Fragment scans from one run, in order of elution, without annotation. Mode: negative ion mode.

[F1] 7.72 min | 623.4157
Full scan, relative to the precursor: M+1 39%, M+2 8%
443.3532=100 / 444.3555=42 / 179.0565=33 / 119.0347=22 / 623.4152=8 / 161.0464=7 / 445.3613=7 / 113.0243=5 / 149.0455=3 / 481.5420=2 / 101.0246=2 / 143.0337=2 / 444.4562=2 / 114.0273=2

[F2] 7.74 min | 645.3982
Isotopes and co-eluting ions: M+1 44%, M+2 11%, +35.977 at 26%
525.3569=100 / 526.3574=30 / 527.3647=28 / 465.3317=20 / 645.4028=15

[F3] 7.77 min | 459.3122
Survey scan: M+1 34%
415.3237=100 / 371.3310=58 / 459.3060=50 / 416.3297=44 / 443.3138=30 / 372.3332=25

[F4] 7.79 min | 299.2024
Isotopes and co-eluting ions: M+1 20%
299.2022=100 / 222.0642=7

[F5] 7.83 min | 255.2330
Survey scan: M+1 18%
255.2327=100

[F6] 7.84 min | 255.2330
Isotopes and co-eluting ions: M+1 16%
255.2320=100

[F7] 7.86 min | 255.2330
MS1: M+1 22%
255.2335=100

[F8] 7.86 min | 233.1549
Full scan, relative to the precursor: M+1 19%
233.1545=100

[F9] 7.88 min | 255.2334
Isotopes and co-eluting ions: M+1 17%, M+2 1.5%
255.2331=100

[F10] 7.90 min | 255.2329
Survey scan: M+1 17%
255.2332=100

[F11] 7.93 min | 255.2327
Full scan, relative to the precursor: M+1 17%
255.2323=100 / 238.2240=6 / 104.3714=5

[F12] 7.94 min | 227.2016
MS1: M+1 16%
227.2009=100 / 188.9395=17

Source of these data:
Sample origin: Asparagopsis taxiformis
Instrument: Bruker timsTOF
This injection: sampling year: 2021; time: Summer; material: gametophyte thalli; chromatography: Reversed phase; Phenomenex Kinetex C18 (50 x 2.1mm,1.7um); site: Shikmona; fractiontype: I'
Title: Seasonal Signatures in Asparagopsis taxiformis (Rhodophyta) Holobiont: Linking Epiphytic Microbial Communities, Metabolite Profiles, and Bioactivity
